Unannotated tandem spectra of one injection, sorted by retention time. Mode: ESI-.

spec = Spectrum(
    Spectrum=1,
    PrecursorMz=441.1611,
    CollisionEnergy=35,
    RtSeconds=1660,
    data=[(154.909, 2), (175.051, 11), (193.063, 4), (209.204, 7), (213.026, 6), (220.933, 5), (226.983, 35), (243.253, 3), (250.903, 6), (258.029, 4), (265.181, 2), (307.876, 5), (311.208, 51), (319.193, 4), (321.138, 4), (364.923, 7), (379.080, 9), (395.233, 100), (397.278, 56), (405.194, 5), (407.435, 6), (423.241, 68)]
)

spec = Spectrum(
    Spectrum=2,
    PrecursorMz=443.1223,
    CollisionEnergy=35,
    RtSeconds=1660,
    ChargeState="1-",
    data=[(157.054, 2), (158.039, 1), (175.095, 2), (250.222, 2), (251.137, 4), (252.055, 6), (364.171, 2), (384.151, 1), (408.205, 3), (426.070, 100)]
)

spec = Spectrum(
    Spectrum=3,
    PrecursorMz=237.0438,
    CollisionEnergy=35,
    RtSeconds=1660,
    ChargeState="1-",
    data=[(74.939, 4), (136.899, 100), (174.944, 3), (193.158, 2), (219.013, 5), (221.006, 5)]
)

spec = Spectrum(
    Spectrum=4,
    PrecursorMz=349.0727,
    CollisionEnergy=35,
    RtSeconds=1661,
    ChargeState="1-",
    data=[(112.917, 7), (114.995, 2), (124.945, 39), (142.991, 10), (161.035, 5), (168.895, 100), (178.889, 36), (185.207, 9), (187.158, 23), (215.033, 21), (216.096, 24), (228.865, 4), (232.966, 2), (234.916, 2), (259.196, 4), (273.118, 3), (287.198, 2), (303.000, 11), (305.117, 12), (307.128, 4), (331.137, 11), (334.249, 2)]
)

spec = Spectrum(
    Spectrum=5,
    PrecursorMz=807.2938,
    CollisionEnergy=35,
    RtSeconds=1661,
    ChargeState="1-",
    data=[(341.365, 8), (431.083, 6), (448.966, 9), (463.532, 5), (523.355, 6), (529.053, 6), (541.310, 9), (593.248, 8), (607.162, 7), (613.296, 7), (645.306, 29), (668.955, 8), (683.217, 6), (687.035, 100), (723.179, 10), (739.166, 21), (746.989, 17), (763.275, 7), (765.329, 8), (770.749, 6), (773.281, 18), (789.120, 50)]
)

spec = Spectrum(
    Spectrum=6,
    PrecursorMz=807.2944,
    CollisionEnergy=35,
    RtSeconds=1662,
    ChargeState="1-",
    data=[(329.331, 4), (369.155, 3), (425.151, 5), (443.150, 8), (447.460, 6), (515.143, 3), (567.560, 6), (569.682, 7), (611.315, 6), (645.286, 7), (659.444, 6), (665.243, 3), (687.167, 100), (705.178, 15), (716.994, 23), (729.228, 6), (747.330, 5), (762.478, 3), (765.310, 21), (773.307, 17), (777.315, 7), (789.281, 17)]
)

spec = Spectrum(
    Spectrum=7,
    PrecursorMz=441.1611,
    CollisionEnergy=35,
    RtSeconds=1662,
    data=[(155.041, 22), (180.896, 27), (183.078, 15), (191.125, 11), (195.231, 16), (213.017, 32), (265.145, 10), (279.152, 18), (297.212, 26), (309.146, 11), (311.107, 57), (325.286, 20), (351.093, 11), (375.234, 11), (379.123, 31), (381.128, 12), (395.221, 61), (397.335, 77), (405.006, 37), (411.275, 15), (418.084, 18), (423.178, 100)]
)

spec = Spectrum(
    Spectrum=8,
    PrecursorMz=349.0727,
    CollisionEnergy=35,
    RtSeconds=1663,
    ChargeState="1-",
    data=[(113.038, 5), (124.970, 30), (143.039, 10), (149.072, 3), (161.097, 6), (166.946, 3), (168.895, 100), (178.940, 41), (187.098, 16), (202.831, 2), (214.978, 14), (216.095, 21), (217.087, 10), (229.105, 4), (233.140, 5), (248.810, 4), (287.015, 3), (289.065, 2), (301.917, 3), (302.893, 4), (305.214, 5), (331.170, 4)]
)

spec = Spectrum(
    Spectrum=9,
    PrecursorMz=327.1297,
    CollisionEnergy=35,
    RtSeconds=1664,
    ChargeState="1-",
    data=[(101.135, 5), (113.014, 10), (125.015, 28), (159.080, 4), (161.018, 47), (162.904, 10), (164.917, 73), (173.222, 9), (178.994, 13), (197.102, 45), (225.007, 77), (227.043, 33), (234.992, 5), (238.844, 8), (247.140, 5), (252.776, 30), (257.186, 7), (265.221, 22), (281.072, 100), (282.881, 31), (309.147, 71), (312.168, 5)]
)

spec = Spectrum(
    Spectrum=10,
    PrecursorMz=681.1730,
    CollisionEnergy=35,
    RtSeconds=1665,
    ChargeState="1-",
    data=[(225.044, 12), (245.142, 11), (309.200, 31), (366.835, 22), (401.391, 21), (437.474, 21), (442.998, 94), (469.113, 20), (476.307, 11), (478.488, 24), (505.047, 21), (546.934, 39), (559.253, 14), (577.352, 24), (586.468, 31), (617.147, 19), (621.264, 21), (635.145, 20), (637.312, 21), (645.379, 19), (662.217, 98), (663.224, 100)]
)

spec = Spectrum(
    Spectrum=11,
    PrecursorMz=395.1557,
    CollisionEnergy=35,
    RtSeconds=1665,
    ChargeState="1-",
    data=[(112.928, 7), (124.890, 16), (130.981, 28), (143.010, 15), (148.947, 100), (159.065, 6), (160.955, 47), (179.067, 7), (191.100, 45), (215.126, 12), (221.151, 8), (233.073, 65), (244.959, 5), (250.906, 8), (263.096, 78), (271.162, 9), (292.999, 70), (347.173, 7), (349.160, 44), (352.381, 7), (359.089, 11), (377.221, 46)]
)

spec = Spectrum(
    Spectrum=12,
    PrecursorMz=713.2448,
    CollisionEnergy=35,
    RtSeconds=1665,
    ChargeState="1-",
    data=[(251.107, 1), (267.954, 2), (285.141, 2), (349.013, 100), (349.678, 2), (350.935, 1), (404.110, 1), (408.140, 3), (431.031, 1), (443.307, 2), (477.135, 4), (533.098, 1), (539.211, 1), (567.461, 1), (611.991, 1), (650.290, 2), (666.185, 2), (667.161, 2), (668.682, 2), (669.326, 2), (676.972, 1), (694.252, 2)]
)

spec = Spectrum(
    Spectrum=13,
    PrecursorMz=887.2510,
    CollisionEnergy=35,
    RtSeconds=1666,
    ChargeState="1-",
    data=[(407.138, 6), (443.229, 100), (447.025, 13), (455.078, 5), (648.555, 10), (828.347, 15), (843.275, 11), (869.010, 28)]
)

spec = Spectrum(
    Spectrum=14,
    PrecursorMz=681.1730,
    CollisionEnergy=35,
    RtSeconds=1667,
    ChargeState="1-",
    data=[(233.268, 9), (275.062, 11), (344.144, 8), (348.053, 7), (371.271, 13), (397.206, 13), (443.238, 100), (504.404, 11), (519.276, 51), (559.020, 6), (560.460, 11), (561.177, 16), (573.376, 6), (583.157, 7), (591.201, 8), (593.251, 15), (619.438, 16), (634.985, 7), (637.544, 17), (645.299, 7), (662.243, 51), (663.267, 60)]
)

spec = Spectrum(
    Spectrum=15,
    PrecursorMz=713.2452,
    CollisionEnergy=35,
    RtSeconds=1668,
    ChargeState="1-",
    data=[(290.166, 3), (330.812, 4), (348.321, 17), (348.959, 100), (389.290, 1), (396.981, 1), (400.415, 1), (435.389, 1), (475.241, 1), (507.358, 2), (513.182, 2), (547.093, 1), (567.104, 4), (625.130, 1), (653.120, 2), (667.106, 4), (668.492, 2), (683.312, 3), (695.141, 5)]
)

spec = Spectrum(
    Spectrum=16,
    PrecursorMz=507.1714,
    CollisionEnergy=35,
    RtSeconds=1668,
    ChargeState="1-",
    data=[(148.956, 1), (191.057, 4), (194.941, 2), (233.074, 6), (293.049, 97), (353.246, 2), (365.250, 7), (381.226, 2), (391.345, 1), (408.434, 1), (459.083, 100), (461.366, 1), (463.329, 3), (471.137, 20), (489.167, 84)]
)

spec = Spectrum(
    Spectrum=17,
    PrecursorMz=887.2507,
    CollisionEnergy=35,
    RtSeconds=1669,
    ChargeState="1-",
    data=[(293.056, 4), (412.307, 4), (443.277, 100), (454.826, 3), (465.256, 3), (491.192, 7), (535.310, 8), (544.679, 6), (637.288, 17), (649.301, 7), (765.395, 5), (768.044, 5), (768.709, 10), (840.389, 10), (857.352, 13)]
)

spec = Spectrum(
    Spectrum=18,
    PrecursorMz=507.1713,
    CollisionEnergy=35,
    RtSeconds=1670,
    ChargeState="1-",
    data=[(149.022, 2), (173.132, 1), (191.137, 5), (215.133, 1), (233.064, 11), (293.085, 100), (309.306, 1), (365.209, 2), (416.867, 2), (459.163, 95), (461.148, 3), (470.469, 1), (471.226, 15), (489.168, 81)]
)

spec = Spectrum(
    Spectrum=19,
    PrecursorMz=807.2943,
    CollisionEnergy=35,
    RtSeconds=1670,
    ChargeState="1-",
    data=[(321.317, 12), (403.117, 23), (465.967, 39), (510.153, 15), (570.139, 100), (626.313, 40), (632.429, 41), (645.876, 23), (648.111, 18), (666.451, 16), (687.036, 22), (688.065, 38), (698.478, 18), (734.462, 15), (750.147, 67), (756.233, 34), (764.340, 15), (766.392, 31), (767.649, 23), (773.982, 16), (783.955, 53), (790.112, 47)]
)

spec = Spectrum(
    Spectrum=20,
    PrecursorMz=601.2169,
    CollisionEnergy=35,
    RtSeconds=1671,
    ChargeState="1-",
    data=[(174.982, 12), (254.803, 13), (258.797, 9), (284.935, 11), (291.081, 10), (332.943, 20), (335.264, 12), (385.386, 15), (392.317, 8), (407.033, 9), (425.391, 8), (427.036, 16), (439.407, 16), (485.366, 19), (497.340, 10), (501.136, 37), (511.505, 12), (525.571, 10), (539.413, 25), (555.099, 62), (557.217, 100), (583.296, 50)]
)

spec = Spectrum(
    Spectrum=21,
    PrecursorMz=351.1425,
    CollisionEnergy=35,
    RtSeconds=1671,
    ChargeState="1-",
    data=[(119.005, 1), (127.034, 2), (143.064, 4), (157.042, 1), (160.985, 1), (171.094, 8), (173.131, 3), (178.966, 1), (185.144, 13), (189.074, 100), (219.173, 2), (231.127, 14), (243.200, 2), (261.038, 1), (307.043, 1), (333.197, 2)]
)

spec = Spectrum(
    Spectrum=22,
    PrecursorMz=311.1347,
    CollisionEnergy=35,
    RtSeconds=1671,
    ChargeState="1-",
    data=[(97.052, 2), (117.020, 3), (128.975, 3), (145.140, 6), (145.975, 2), (147.062, 72), (181.139, 3), (219.167, 100), (220.941, 3), (229.062, 3), (235.200, 2), (239.050, 6), (241.134, 4), (245.129, 34), (247.035, 45), (265.194, 97), (267.148, 9), (269.055, 3), (275.240, 6), (281.218, 3), (293.181, 11), (296.233, 3)]
)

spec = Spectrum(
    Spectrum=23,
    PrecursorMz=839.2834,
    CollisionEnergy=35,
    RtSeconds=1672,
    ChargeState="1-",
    data=[(255.261, 34), (321.042, 18), (446.932, 25), (576.964, 29), (644.334, 15), (669.086, 15), (671.496, 80), (821.213, 100)]
)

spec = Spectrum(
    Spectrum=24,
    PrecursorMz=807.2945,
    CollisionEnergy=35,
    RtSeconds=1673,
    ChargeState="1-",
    data=[(364.790, 6), (368.240, 24), (377.970, 9), (383.453, 15), (422.411, 14), (435.970, 7), (498.409, 6), (542.265, 13), (613.258, 19), (644.985, 41), (646.283, 13), (670.017, 31), (684.273, 7), (687.107, 11), (688.187, 83), (723.862, 8), (766.293, 95), (771.721, 41), (774.345, 25), (790.466, 100)]
)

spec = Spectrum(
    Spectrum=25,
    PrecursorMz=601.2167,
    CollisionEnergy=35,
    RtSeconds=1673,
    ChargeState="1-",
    data=[(187.085, 24), (216.186, 15), (236.814, 34), (259.050, 20), (340.934, 23), (376.957, 16), (439.137, 40), (453.227, 22), (471.013, 21), (479.284, 57), (481.060, 40), (497.149, 31), (501.212, 44), (513.412, 85), (539.183, 19), (544.927, 16), (555.141, 35), (557.128, 33), (581.912, 14), (583.264, 100), (586.002, 13), (592.263, 18)]
)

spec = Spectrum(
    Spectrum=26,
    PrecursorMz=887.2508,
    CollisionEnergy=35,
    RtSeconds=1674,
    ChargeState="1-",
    data=[(431.750, 15), (443.241, 100), (444.234, 79), (486.493, 30), (536.831, 24), (606.457, 8), (621.948, 49), (731.407, 12), (798.174, 10), (844.295, 25), (869.877, 25)]
)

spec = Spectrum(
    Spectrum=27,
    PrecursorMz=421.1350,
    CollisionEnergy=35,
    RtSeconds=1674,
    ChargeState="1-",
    data=[(178.989, 6), (221.043, 4), (239.241, 4), (279.164, 5), (301.139, 45), (305.182, 11), (318.996, 8), (327.106, 5), (329.148, 6), (331.123, 14), (333.197, 4), (341.204, 12), (357.047, 8), (359.240, 3), (361.167, 7), (374.975, 100), (377.069, 13), (379.237, 5), (383.160, 3), (385.243, 4), (387.021, 7), (403.127, 33)]
)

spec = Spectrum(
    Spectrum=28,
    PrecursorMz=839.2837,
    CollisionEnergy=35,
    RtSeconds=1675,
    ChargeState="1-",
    data=[(309.306, 13), (411.284, 25), (443.269, 100), (482.131, 32), (489.435, 17), (497.236, 27), (501.203, 17), (570.103, 33), (570.974, 12), (589.170, 33), (601.543, 25), (623.154, 77), (627.062, 12), (630.983, 15), (659.241, 20), (665.364, 41), (717.414, 15), (751.569, 35), (791.585, 23), (795.284, 11), (803.284, 11), (821.183, 41)]
)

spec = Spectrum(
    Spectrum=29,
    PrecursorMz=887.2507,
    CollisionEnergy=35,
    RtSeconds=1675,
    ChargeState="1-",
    data=[(377.876, 9), (443.044, 25), (610.185, 20), (623.907, 19), (652.595, 36), (842.324, 37), (870.378, 100)]
)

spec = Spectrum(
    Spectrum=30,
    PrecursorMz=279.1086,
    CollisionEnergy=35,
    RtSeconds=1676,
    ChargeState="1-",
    data=[(85.021, 7), (87.081, 7), (88.942, 54), (97.027, 3), (99.091, 4), (100.974, 61), (113.028, 62), (114.877, 4), (117.017, 17), (118.985, 100), (125.131, 5), (130.978, 25), (143.043, 26), (149.041, 10), (160.928, 6), (178.979, 11), (190.906, 2), (211.229, 2), (220.835, 2), (233.066, 4), (234.974, 14), (261.126, 21)]
)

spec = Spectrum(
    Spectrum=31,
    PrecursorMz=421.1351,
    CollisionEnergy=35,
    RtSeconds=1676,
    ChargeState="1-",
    data=[(147.084, 27), (199.149, 22), (241.267, 28), (271.098, 37), (274.909, 38), (277.101, 30), (301.264, 64), (305.297, 17), (307.083, 20), (315.197, 100), (327.029, 13), (329.059, 41), (333.109, 18), (335.261, 15), (343.091, 25), (361.302, 16), (374.938, 40), (377.236, 53), (393.272, 34), (402.094, 42), (403.124, 76), (411.727, 50)]
)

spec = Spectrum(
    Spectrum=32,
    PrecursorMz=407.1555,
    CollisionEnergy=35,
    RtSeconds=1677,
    data=[(130.954, 9), (143.043, 12), (163.137, 6), (177.180, 5), (189.015, 8), (204.990, 7), (227.193, 4), (245.307, 20), (251.068, 6), (275.168, 18), (278.970, 12), (289.038, 9), (303.288, 6), (306.935, 13), (335.341, 6), (345.123, 36), (346.081, 11), (347.197, 12), (361.279, 44), (363.158, 24), (387.147, 24), (389.126, 100)]
)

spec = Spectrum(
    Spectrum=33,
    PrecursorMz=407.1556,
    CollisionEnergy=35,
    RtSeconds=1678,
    data=[(156.019, 3), (156.835, 5), (186.897, 3), (233.139, 15), (245.083, 3), (267.117, 3), (291.094, 6), (308.989, 3), (319.954, 5), (322.976, 3), (330.770, 12), (333.322, 4), (335.106, 5), (343.384, 4), (345.346, 5), (359.160, 14), (361.168, 100), (363.208, 31), (365.060, 7), (370.879, 16), (375.465, 12), (389.229, 29)]
)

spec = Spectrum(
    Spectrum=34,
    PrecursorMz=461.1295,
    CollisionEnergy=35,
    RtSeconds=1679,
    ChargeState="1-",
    data=[(160.968, 2), (165.004, 1), (285.096, 13), (415.193, 3), (417.177, 100), (443.146, 19)]
)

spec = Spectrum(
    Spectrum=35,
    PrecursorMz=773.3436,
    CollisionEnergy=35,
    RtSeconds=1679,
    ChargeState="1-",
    data=[(443.230, 71), (465.086, 33), (473.995, 30), (509.293, 29), (563.510, 27), (565.263, 29), (581.041, 24), (592.918, 24), (599.087, 29), (627.115, 27), (641.021, 40), (643.157, 39), (649.309, 34), (650.900, 32), (667.481, 51), (669.623, 36), (673.147, 100), (713.163, 36), (725.207, 64), (729.712, 90), (743.010, 36), (754.958, 100)]
)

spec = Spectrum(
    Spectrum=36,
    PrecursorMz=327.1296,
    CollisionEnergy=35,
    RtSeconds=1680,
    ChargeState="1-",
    data=[(101.048, 5), (110.930, 5), (125.110, 9), (143.010, 10), (149.991, 18), (165.100, 100), (191.218, 5), (197.030, 14), (207.043, 6), (224.026, 9), (225.002, 19), (237.104, 9), (238.127, 6), (238.965, 12), (249.013, 4), (254.092, 9), (265.254, 12), (267.178, 12), (267.940, 5), (281.182, 54), (283.159, 17), (309.096, 43)]
)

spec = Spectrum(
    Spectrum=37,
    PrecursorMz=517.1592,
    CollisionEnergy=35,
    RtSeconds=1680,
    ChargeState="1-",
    data=[(287.118, 2), (305.148, 2), (307.151, 1), (323.182, 17), (355.246, 3), (419.223, 3), (437.191, 4), (443.219, 1), (457.174, 3), (463.311, 2), (471.193, 1), (481.112, 7), (499.173, 100)]
)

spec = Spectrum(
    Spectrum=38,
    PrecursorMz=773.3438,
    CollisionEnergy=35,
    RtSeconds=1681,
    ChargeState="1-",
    data=[(345.320, 27), (395.179, 17), (453.203, 23), (483.107, 20), (493.373, 22), (497.144, 21), (572.940, 23), (597.137, 19), (601.735, 27), (609.169, 28), (643.709, 21), (652.113, 46), (655.017, 18), (657.737, 28), (673.078, 52), (684.883, 54), (696.919, 22), (726.987, 51), (729.436, 41), (740.094, 60), (742.996, 68), (755.315, 100)]
)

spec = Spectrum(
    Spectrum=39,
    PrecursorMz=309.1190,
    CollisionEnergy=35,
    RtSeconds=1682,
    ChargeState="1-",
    data=[(113.000, 3), (118.983, 3), (128.998, 7), (145.124, 7), (147.084, 5), (159.134, 2), (160.974, 4), (179.039, 14), (181.053, 4), (207.005, 1), (213.079, 1), (225.105, 8), (233.025, 1), (237.194, 100), (247.281, 1), (249.161, 1), (257.091, 15), (263.082, 5), (265.057, 6), (275.119, 16), (281.031, 5), (291.049, 25)]
)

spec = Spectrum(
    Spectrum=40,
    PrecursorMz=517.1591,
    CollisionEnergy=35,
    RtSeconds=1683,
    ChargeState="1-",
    data=[(287.125, 1), (305.204, 3), (307.172, 2), (323.151, 19), (355.087, 1), (419.136, 3), (421.120, 2), (437.209, 2), (457.297, 1), (463.277, 2), (481.211, 9), (499.195, 100)]
)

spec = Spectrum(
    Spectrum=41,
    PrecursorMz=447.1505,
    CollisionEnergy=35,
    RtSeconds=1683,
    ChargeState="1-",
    data=[(148.959, 1), (191.142, 1), (233.068, 3), (293.109, 46), (353.250, 4), (359.200, 13), (401.083, 1), (429.083, 100)]
)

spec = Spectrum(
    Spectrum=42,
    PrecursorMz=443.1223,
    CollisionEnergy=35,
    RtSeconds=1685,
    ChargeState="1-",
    data=[(156.922, 3), (174.997, 3), (233.176, 1), (249.139, 2), (251.171, 9), (347.157, 2), (363.192, 2), (383.086, 2), (397.315, 2), (407.029, 3), (425.270, 100)]
)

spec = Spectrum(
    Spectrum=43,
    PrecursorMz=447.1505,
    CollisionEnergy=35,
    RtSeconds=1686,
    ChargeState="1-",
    data=[(191.134, 2), (233.136, 3), (293.042, 48), (353.172, 4), (359.103, 8), (428.165, 3), (429.146, 100)]
)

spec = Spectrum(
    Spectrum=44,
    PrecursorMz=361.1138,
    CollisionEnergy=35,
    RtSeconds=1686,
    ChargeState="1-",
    data=[(113.014, 11), (118.911, 7), (128.865, 3), (143.025, 13), (151.036, 4), (158.949, 3), (160.902, 19), (168.982, 17), (178.965, 19), (181.057, 8), (199.077, 12), (230.160, 2), (259.112, 23), (271.261, 21), (297.099, 35), (299.266, 4), (301.334, 3), (314.343, 4), (315.091, 100), (317.097, 10), (343.146, 22), (346.169, 11)]
)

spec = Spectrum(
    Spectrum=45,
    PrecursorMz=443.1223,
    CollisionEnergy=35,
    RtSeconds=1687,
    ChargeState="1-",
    data=[(156.999, 4), (175.058, 3), (249.168, 2), (251.173, 6), (347.227, 1), (363.240, 2), (383.286, 2), (407.125, 3), (425.148, 100)]
)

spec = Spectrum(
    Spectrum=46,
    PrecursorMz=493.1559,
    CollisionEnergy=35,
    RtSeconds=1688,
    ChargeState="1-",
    data=[(203.172, 6), (211.081, 7), (213.069, 23), (257.005, 77), (274.235, 7), (274.967, 48), (285.105, 51), (291.178, 6), (315.103, 12), (347.267, 7), (353.267, 6), (354.976, 12), (363.037, 10), (373.066, 20), (377.121, 9), (387.358, 7), (403.040, 18), (405.233, 8), (445.270, 7), (449.096, 13), (463.428, 9), (475.194, 100)]
)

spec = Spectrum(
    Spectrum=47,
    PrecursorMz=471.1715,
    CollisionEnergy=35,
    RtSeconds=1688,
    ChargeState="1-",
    data=[(156.996, 10), (160.992, 21), (175.019, 41), (193.024, 10), (249.181, 8), (259.032, 16), (295.141, 34), (337.085, 18), (339.218, 24), (365.293, 12), (367.182, 73), (391.142, 18), (393.013, 11), (411.182, 100), (413.334, 27), (423.268, 13), (425.098, 52), (427.085, 12), (427.882, 10), (435.073, 18), (438.851, 14), (453.104, 92)]
)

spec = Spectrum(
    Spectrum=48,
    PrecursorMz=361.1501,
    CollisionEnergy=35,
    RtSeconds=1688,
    data=[(112.882, 15), (118.998, 20), (129.032, 6), (142.985, 28), (148.948, 5), (160.950, 26), (169.134, 25), (178.929, 34), (181.170, 7), (197.062, 10), (197.932, 6), (199.052, 30), (228.979, 5), (259.161, 14), (271.066, 15), (297.087, 22), (314.962, 100), (316.047, 5), (317.217, 9), (330.970, 6), (343.249, 24), (346.148, 11)]
)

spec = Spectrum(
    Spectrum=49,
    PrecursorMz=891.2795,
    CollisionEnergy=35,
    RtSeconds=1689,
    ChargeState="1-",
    data=[(443.168, 100), (447.313, 43), (499.047, 29), (501.439, 47), (593.146, 36), (641.481, 16), (729.489, 52), (829.380, 32), (831.228, 56), (846.195, 56), (847.388, 95), (873.382, 54)]
)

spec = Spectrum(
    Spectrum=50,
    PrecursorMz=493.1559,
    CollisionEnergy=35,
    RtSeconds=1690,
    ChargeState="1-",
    data=[(144.984, 4), (175.000, 3), (181.127, 6), (211.270, 3), (257.054, 27), (275.047, 40), (285.157, 100), (303.218, 3), (309.353, 6), (331.136, 11), (356.859, 2), (363.202, 8), (367.032, 3), (373.250, 6), (374.984, 5), (405.240, 3), (433.097, 6), (446.706, 14), (447.354, 24), (449.126, 9), (459.099, 7), (475.265, 37)]
)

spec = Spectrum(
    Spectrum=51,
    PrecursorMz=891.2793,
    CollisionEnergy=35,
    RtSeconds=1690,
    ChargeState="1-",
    data=[(353.161, 38), (419.149, 18), (443.323, 100), (497.427, 35), (501.485, 21), (509.419, 18), (517.348, 13), (537.227, 16), (652.952, 15), (669.304, 31), (673.077, 61), (685.283, 28), (709.236, 20), (727.289, 34), (729.209, 17), (756.405, 15), (801.314, 34), (809.821, 72), (813.146, 15), (847.331, 75), (873.125, 93), (876.837, 78)]
)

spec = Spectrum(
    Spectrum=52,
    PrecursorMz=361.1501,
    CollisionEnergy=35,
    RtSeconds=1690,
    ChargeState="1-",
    data=[(113.053, 21), (118.925, 26), (143.060, 15), (151.039, 21), (161.090, 52), (169.087, 37), (178.993, 63), (181.069, 26), (182.908, 14), (198.041, 12), (198.997, 62), (244.967, 13), (253.119, 12), (259.074, 49), (270.995, 46), (297.185, 31), (299.047, 22), (301.205, 14), (315.095, 100), (331.274, 10), (343.070, 58), (346.123, 95)]
)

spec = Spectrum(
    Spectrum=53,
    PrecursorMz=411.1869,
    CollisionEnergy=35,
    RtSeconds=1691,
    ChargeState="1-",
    data=[(135.138, 2), (147.016, 2), (148.914, 2), (241.083, 1), (282.950, 2), (287.138, 1), (301.133, 2), (309.239, 2), (313.095, 4), (323.146, 2), (327.138, 2), (329.387, 1), (331.121, 4), (335.318, 3), (351.196, 5), (356.708, 2), (365.234, 100), (367.089, 9), (375.357, 4), (381.220, 2), (393.074, 13), (393.733, 1)]
)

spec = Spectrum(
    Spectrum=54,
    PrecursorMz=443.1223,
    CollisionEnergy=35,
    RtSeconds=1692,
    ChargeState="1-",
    data=[(156.897, 3), (175.113, 3), (176.121, 1), (233.191, 1), (249.142, 1), (250.242, 1), (251.096, 6), (252.165, 6), (348.101, 1), (363.222, 1), (364.139, 2), (383.322, 1), (384.251, 2), (407.178, 1), (408.224, 3), (425.184, 40), (426.177, 100)]
)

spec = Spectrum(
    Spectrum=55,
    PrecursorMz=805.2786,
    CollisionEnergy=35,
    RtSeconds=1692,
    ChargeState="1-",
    data=[(245.264, 11), (317.215, 17), (319.080, 19), (443.115, 95), (448.887, 22), (481.214, 42), (497.341, 33), (541.037, 10), (601.527, 20), (604.816, 29), (673.281, 42), (675.346, 18), (677.534, 18), (678.982, 20), (685.254, 13), (725.153, 37), (760.347, 10), (787.074, 100)]
)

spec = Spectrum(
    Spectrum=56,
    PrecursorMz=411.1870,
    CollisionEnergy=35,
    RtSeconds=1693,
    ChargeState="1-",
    data=[(178.909, 5), (187.202, 3), (231.144, 3), (295.319, 1), (318.222, 2), (329.371, 5), (331.133, 17), (343.009, 4), (357.153, 5), (364.335, 11), (365.237, 100), (367.006, 14), (375.294, 3), (393.316, 5)]
)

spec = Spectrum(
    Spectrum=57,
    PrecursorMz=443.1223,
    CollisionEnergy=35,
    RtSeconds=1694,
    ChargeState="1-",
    data=[(157.000, 3), (158.041, 1), (174.969, 3), (176.055, 1), (250.110, 1), (251.094, 4), (252.123, 7), (253.113, 3), (364.105, 2), (365.216, 1), (384.166, 2), (408.136, 3), (409.228, 2), (426.179, 100), (427.164, 52)]
)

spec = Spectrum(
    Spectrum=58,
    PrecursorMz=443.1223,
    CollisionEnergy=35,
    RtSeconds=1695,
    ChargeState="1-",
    data=[(157.068, 2), (174.972, 2), (250.103, 1), (251.081, 5), (252.170, 7), (364.188, 3), (384.276, 1), (408.220, 3), (425.458, 14), (426.188, 100), (428.067, 1)]
)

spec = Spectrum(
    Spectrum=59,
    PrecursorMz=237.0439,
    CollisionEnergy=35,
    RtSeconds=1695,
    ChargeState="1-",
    data=[(75.023, 3), (137.018, 100), (175.069, 2), (192.980, 1), (219.082, 4), (221.003, 3)]
)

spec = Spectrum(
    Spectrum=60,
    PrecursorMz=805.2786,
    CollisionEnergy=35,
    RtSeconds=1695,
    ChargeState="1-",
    data=[(263.087, 34), (285.098, 24), (367.037, 68), (391.295, 22), (425.150, 22), (469.568, 41), (497.143, 21), (541.208, 52), (572.535, 13), (602.623, 27), (611.048, 24), (614.035, 32), (620.115, 27), (629.241, 100), (642.313, 31), (673.269, 54), (676.100, 22), (685.137, 98), (705.042, 24), (786.475, 42), (787.154, 69)]
)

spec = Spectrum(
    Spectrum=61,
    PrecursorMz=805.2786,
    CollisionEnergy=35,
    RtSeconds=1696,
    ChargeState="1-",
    data=[(259.106, 9), (349.138, 8), (395.284, 9), (407.446, 9), (568.811, 9), (629.351, 17), (645.162, 10), (647.426, 10), (653.332, 12), (683.285, 20), (687.274, 100), (717.471, 10), (719.245, 19), (723.272, 16), (731.281, 39), (745.213, 18), (747.433, 29), (763.142, 14), (765.484, 76), (771.204, 11), (773.130, 16), (789.127, 53)]
)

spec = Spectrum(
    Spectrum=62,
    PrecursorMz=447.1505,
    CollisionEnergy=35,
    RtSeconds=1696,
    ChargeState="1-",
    data=[(293.109, 18), (294.155, 22), (353.149, 1), (354.061, 2), (359.371, 2), (360.143, 9), (430.123, 100)]
)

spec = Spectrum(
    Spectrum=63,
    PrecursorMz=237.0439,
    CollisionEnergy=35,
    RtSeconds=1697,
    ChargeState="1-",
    data=[(74.934, 4), (136.903, 100), (175.061, 2), (193.052, 1), (219.039, 5), (221.002, 4)]
)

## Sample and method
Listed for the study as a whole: Petroselinum crispum, blank sample
Mass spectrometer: LTQ-FT (Thermo Fisher Scientific)
Sample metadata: tissue: shoot; organism: Petroselinum crispum; cultivar: Paramount; treatment: greenhouse grown, 15N labeled
Study: LC-MS analysis of parsley
Repository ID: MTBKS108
